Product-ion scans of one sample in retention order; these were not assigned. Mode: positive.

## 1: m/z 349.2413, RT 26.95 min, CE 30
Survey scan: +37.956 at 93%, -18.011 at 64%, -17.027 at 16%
97.0065, 844
112.8431, 999
191.2084, 830
315.3070, 912

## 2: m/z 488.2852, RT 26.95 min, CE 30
59.0606, 451
88.1118, 999
103.0434, 433
157.1126, 478
173.8023, 450
339.8348, 517

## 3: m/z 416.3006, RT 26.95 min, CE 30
59.0604, 964
88.1120, 999
164.0305, 536
213.7489, 510

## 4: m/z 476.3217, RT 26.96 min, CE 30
53.3528, 763
76.6053, 807
118.7810, 898
119.2330, 861
126.4626, 878
132.9981, 815
379.5386, 999

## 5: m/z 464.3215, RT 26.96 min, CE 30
59.0602, 891
70.0530, 784
88.1120, 999
95.0865, 878
97.0643, 837
300.1522, 816

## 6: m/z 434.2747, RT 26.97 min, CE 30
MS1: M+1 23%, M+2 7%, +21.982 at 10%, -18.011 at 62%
70.0379, 351
88.1119, 999
101.0594, 343
109.0649, 380
236.8454, 387

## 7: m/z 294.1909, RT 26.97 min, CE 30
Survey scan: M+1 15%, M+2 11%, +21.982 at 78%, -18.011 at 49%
56.0380, 759
71.9380, 839
104.1351, 999
224.8743, 839
246.9814, 834

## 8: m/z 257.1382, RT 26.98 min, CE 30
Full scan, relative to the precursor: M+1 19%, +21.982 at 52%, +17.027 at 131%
95.4090, 999

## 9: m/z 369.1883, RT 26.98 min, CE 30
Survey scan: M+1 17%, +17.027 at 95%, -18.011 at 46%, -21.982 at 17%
97.0651, 999
123.0411, 632
256.0155, 721
339.6845, 740

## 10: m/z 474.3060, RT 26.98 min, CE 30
88.1119, 999
99.1124, 461
103.0847, 450
106.9009, 481
161.9033, 420
272.9717, 432

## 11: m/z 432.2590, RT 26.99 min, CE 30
88.1121, 999
89.9087, 308
97.0648, 374
143.8267, 254

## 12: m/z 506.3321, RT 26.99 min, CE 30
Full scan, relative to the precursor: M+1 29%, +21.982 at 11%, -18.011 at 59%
83.9934, 274
88.1120, 999
97.0648, 452
99.0443, 380
121.0650, 254
123.0800, 456
239.7571, 282

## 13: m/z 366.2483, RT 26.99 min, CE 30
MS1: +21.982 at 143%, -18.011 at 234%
66.3115, 812
67.5530, 999
99.4797, 902

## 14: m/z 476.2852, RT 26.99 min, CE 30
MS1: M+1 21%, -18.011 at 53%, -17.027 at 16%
57.7474, 785
59.0602, 999
65.3156, 714
76.3198, 897
78.3099, 816
95.9666, 818
101.2232, 790
154.4075, 925
272.7976, 911

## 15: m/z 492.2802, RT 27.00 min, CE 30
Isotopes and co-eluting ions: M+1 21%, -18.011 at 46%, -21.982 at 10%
57.3884, 371
59.0603, 999
70.1238, 356
81.1720, 379
84.2792, 445
97.0646, 570
153.7754, 360
169.0864, 431

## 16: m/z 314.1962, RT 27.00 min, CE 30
67.6306, 906
68.6999, 857
88.8291, 999
115.1828, 926
120.0063, 931

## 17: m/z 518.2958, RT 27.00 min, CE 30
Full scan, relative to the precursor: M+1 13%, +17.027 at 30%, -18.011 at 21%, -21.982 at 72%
59.0602, 994
83.3888, 741
97.0647, 809
97.5263, 999

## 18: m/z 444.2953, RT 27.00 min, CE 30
60.9497, 555
88.1120, 999
169.1854, 575
263.8318, 551

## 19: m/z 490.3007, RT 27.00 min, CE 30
59.0603, 635
88.1122, 999
97.0649, 467
284.7130, 323
378.1117, 305

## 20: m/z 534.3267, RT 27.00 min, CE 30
59.0604, 999
65.8812, 904
88.1125, 974
359.0896, 917

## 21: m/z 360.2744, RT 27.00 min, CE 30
88.1117, 999
92.9955, 477
137.0971, 414
145.1568, 423
169.0853, 407
254.0449, 517

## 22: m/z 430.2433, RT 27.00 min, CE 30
55.6736, 454
58.3161, 558
78.0391, 439
81.4743, 515
88.1123, 999
150.0934, 511

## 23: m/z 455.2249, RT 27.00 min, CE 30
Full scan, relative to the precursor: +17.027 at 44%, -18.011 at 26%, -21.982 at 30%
59.0604, 999
63.4274, 622
69.5514, 658
70.4163, 597
90.8628, 579
130.2780, 833
159.9752, 681
196.5241, 608
267.6207, 767

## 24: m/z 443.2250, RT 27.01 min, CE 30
59.0603, 999
64.5970, 469
84.5707, 496
96.4558, 421
99.0511, 429
387.2982, 524

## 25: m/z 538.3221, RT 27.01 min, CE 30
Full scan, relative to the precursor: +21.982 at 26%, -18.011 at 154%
69.9732, 744
78.9517, 808
261.9002, 999
501.8878, 954
535.3950, 796

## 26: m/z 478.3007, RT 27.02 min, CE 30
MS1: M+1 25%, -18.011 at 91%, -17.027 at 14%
59.0603, 728
63.0742, 482
88.1120, 999
97.0650, 851
99.0439, 673
369.9864, 519
377.3350, 549

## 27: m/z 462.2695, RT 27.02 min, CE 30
59.0602, 384
74.0176, 323
88.1121, 999
97.0647, 516
99.0436, 476
102.1274, 341

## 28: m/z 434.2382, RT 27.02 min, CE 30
59.0605, 522
74.0963, 519
88.1121, 999
183.8091, 327
234.1129, 323
273.8743, 372
326.7377, 322

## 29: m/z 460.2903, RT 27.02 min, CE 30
51.9353, 627
88.1119, 999
119.0851, 650
131.9272, 636

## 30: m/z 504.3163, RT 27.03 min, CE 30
59.0604, 415
85.9647, 364
88.1119, 999
99.0440, 641
215.9978, 358
443.6657, 409

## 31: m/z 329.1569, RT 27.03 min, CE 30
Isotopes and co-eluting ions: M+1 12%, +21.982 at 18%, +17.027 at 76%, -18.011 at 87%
53.5647, 782
59.5132, 816
78.5607, 844
83.1799, 773
183.0622, 999

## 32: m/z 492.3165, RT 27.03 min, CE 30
59.0603, 999
88.1124, 919
169.0862, 760
467.4801, 602

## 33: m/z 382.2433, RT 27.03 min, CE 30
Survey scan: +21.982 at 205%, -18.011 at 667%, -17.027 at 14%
61.9229, 769
96.7669, 762
97.6797, 999
143.0553, 943
145.4439, 893
192.5226, 812

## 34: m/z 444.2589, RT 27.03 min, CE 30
88.1120, 999
181.9016, 616
285.8638, 600
302.1216, 583
417.3297, 614

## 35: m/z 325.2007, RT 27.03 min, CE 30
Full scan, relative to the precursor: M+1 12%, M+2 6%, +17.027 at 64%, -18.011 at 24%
155.0888, 999
169.1248, 830
187.0272, 830
197.2234, 943

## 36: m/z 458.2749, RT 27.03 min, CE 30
88.1121, 999
102.1279, 850
111.9652, 590
203.0386, 532
274.0516, 562
299.2274, 639
300.9445, 574

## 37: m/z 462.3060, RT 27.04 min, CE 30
88.1123, 999
99.0445, 457
102.1279, 473
123.0800, 421
136.8733, 391
411.1717, 387

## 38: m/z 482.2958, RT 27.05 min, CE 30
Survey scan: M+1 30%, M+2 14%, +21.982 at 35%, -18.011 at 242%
55.9037, 939
65.9567, 992
178.0063, 999
182.2053, 987
193.0006, 803
472.1360, 965

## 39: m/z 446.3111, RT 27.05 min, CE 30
59.0604, 420
88.1120, 999
96.1069, 349
99.0439, 351
123.9322, 317
163.8902, 331
190.8468, 418
214.8265, 422

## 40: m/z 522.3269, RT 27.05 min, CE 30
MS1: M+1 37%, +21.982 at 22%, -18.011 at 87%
97.0649, 704
123.0807, 999
149.8613, 653
220.2672, 678
389.9364, 663

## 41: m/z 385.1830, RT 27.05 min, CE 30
59.0603, 721
88.1121, 999
121.0645, 670

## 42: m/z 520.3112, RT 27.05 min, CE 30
88.1120, 999
100.6812, 673
121.1717, 689

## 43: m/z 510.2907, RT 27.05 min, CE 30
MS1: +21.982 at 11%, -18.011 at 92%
55.0544, 967
56.8278, 999
56.8861, 983
58.0378, 874
114.4869, 912
115.4537, 947
229.7083, 976

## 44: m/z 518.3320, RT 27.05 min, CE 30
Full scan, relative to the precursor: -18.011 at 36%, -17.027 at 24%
77.0688, 425
78.9110, 420
88.1121, 999
239.2695, 487

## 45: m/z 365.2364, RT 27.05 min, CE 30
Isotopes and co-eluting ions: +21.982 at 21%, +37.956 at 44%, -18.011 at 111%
59.0604, 999
70.0829, 694
99.0443, 780
104.9920, 799
108.0303, 685

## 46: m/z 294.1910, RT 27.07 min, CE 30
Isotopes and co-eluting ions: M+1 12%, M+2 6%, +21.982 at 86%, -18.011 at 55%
60.7235, 999
69.2868, 848
69.7705, 835
102.3489, 823
104.5154, 744
112.5777, 893
136.7620, 732
176.8155, 839

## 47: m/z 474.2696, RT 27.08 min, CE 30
59.0602, 792
88.1119, 999
220.1882, 619
229.2785, 623

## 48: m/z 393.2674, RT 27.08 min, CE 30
58.7778, 727
84.7257, 833
84.7321, 763
94.3597, 785
95.2924, 999
360.0510, 842

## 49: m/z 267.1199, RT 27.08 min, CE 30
77.8475, 712
168.3645, 731
267.1220, 999

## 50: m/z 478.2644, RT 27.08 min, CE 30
88.1119, 674
97.0644, 765
99.0440, 999
113.0596, 739
123.0801, 719

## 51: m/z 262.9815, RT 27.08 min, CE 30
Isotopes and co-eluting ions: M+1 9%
50.7132, 195
81.6566, 192
104.9920, 999
132.1382, 329
150.3854, 222

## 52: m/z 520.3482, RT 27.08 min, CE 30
88.1119, 999
97.9754, 782
99.0437, 881
107.9518, 699
120.1317, 737
123.0211, 614
411.3870, 614

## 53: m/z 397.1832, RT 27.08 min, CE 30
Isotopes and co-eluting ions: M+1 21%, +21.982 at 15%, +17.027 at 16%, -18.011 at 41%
51.9596, 988
75.8954, 806
126.3616, 980
131.6663, 999
164.7150, 974
290.8839, 861

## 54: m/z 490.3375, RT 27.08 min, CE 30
59.0603, 740
88.1120, 999
99.0438, 433
142.9014, 404

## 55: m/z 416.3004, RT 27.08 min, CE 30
59.0605, 880
102.1274, 999
112.0206, 824
353.3378, 993

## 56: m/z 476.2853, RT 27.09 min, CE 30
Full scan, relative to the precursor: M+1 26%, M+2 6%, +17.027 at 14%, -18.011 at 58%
59.0345, 725
59.0603, 999
88.1120, 892
122.0847, 709
214.2535, 781
377.0621, 922
444.7501, 951

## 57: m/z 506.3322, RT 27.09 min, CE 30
58.7165, 337
65.7261, 346
88.1119, 999
97.0650, 497
123.0808, 394
144.4173, 327
190.6725, 307
191.4937, 292

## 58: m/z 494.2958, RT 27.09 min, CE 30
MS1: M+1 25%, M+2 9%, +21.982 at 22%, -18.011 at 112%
74.9792, 897
99.0436, 999
201.9175, 923
337.1234, 878

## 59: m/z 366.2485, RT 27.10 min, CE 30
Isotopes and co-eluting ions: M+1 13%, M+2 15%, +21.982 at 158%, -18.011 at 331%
59.4927, 997
66.8208, 836
131.3746, 843
135.2408, 999

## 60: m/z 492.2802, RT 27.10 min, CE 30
59.0604, 931
74.0961, 721
88.1121, 909
99.0439, 999
113.0596, 629
169.0874, 684
202.0904, 604
450.2018, 622

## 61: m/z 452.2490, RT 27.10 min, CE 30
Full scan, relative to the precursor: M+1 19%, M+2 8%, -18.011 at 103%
66.6694, 819
90.3982, 999
257.0817, 976

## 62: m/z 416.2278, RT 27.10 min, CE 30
59.0601, 364
88.1116, 999
169.0844, 441
365.6932, 461
397.8051, 495

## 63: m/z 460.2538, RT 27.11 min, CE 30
51.4577, 575
86.7494, 627
88.1121, 999
102.1282, 696
145.9937, 513
167.2991, 513
170.6795, 604

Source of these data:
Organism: Caenorhabditis elegans
Acquired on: Thermo Orbitrap ID-X Tribrid
Medium: NGM plates with OP50, 51 mM NaCl
Genotype: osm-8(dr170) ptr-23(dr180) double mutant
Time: day 1 adult
Method: positive mode lipidomics, C18
Material: whole worms (day 1 adults)
Sample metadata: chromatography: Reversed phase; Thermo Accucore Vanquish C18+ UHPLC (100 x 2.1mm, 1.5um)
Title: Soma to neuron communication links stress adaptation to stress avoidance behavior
